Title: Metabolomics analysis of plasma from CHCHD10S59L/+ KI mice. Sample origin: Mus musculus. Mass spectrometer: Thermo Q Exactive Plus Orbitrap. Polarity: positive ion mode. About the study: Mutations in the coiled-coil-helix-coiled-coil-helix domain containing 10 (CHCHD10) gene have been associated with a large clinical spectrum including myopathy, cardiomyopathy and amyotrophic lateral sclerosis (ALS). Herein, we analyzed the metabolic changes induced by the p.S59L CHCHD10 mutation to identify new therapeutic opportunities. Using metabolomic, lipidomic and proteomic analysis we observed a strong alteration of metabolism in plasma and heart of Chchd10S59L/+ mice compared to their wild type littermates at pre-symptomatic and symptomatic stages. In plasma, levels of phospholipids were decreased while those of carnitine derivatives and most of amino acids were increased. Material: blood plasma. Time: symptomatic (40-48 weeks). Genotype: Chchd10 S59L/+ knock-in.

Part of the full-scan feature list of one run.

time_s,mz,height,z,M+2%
563,73.029,2.3e5,-,-
563,89.108,2.2e5,-,-
563,203.103,1.8e5,-,-
564,578.419,9.6e5,1,8
564,548.361,4.6e5,-,-
564,600.403,3.1e5,-,-
564,566.419,2.2e5,-,-
565,176.129,7.5e5,1,-
565,600.335,3.2e5,1,-
565,230.064,2.5e5,-,-
565,162.113,7.8e5,1,-
565,242.150,4.7e5,1,-
565,464.388,2.7e5,1,-
565,222.113,2.3e5,-,-
565,90.056,1.2e6,-,-
565,560.313,7.2e5,1,7
565,131.090,5.2e5,-,-
566,74.061,4.2e5,-,-
566,143.082,2.0e5,-,-
566,542.325,1.3e6,1,-
566,524.363,1.5e6,1,-
567,504.344,1.8e5,-,-
567,596.373,2.7e5,1,-
567,59.073,2.5e5,-,-
568,204.046,7.2e5,-,-
568,247.129,4.5e5,-,-
568,346.010,3.2e5,-,-
568,111.056,1.9e5,-,-
568,112.076,7.0e5,-,-
568,147.085,5.5e5,-,-
568,87.045,2.4e5,-,-
569,132.102,1.6e6,-,-
569,147.115,2.6e5,-,-
569,160.061,2.2e5,-,-
569,108.081,1.9e5,-,-
569,203.895,1.9e5,-,-
569,128.951,1.8e5,-,-
569,133.061,1.4e6,-,-
569,195.123,3.0e5,-,-
569,59.073,1.4e6,-,-
569,282.101,7.2e5,-,-
569,164.092,3.9e5,-,-
569,178.123,2.0e5,-,-
570,60.082,6.7e5,-,-
570,100.112,6.1e5,-,-
570,236.939,2.7e5,-,-
570,507.166,2.5e5,-,-
570,100.112,5.7e5,-,-
570,159.085,3.5e5,-,-
570,204.504,3.4e5,-,-
570,113.964,2.6e5,-,-
570,217.108,2.1e5,-,-
570,139.988,4.5e5,-,-
570,215.086,3.4e5,-,-
570,172.134,3.4e5,-,-
570,158.099,2.6e5,-,-
570,167.032,2.3e5,-,-
570,126.055,2.3e5,-,-
570,59.074,1.2e6,-,-
570,102.092,9.3e5,-,-
570,226.105,7.8e5,-,-
570,177.025,7.3e5,-,-
570,308.092,5.2e5,-,-
570,203.893,4.3e5,-,-
570,58.065,4.1e5,-,-
570,349.234,2.8e5,-,-
570,141.984,2.2e5,-,-
570,186.956,2.1e5,-,-
570,203.746,2.0e5,-,-
570,142.050,2.0e5,-,-
570,84.081,2.0e5,-,-
571,61.041,6.9e5,-,-
571,155.043,5.4e5,-,-
571,330.074,2.9e5,-,-
571,87.056,6.5e5,-,-
572,494.813,2.5e5,-,-
572,74.061,5.9e5,-,-
572,195.123,2.8e5,-,-
572,204.045,9.1e5,-,-
572,60.045,4.2e5,-,-
572,134.065,2.7e5,-,-
572,558.297,1.1e6,1,-
572,723.458,9.4e5,1,-
572,114.092,6.3e5,-,-
572,508.341,5.4e5,1,-
572,203.114,3.2e5,-,-
572,502.329,3.0e5,-,-
573,125.071,2.1e5,-,-
573,186.957,2.3e5,-,-
573,222.113,2.1e5,-,-
573,149.024,4.4e5,-,-
573,771.458,2.7e5,-,-
573,598.318,2.5e5,-,-
573,169.978,2.3e5,-,-
574,606.297,7.0e5,1,-
574,223.989,3.7e5,-,-
574,161.092,3.6e5,-,-
574,151.097,2.8e5,-,-
574,646.319,2.1e5,1,-
574,657.229,1.9e5,-,-
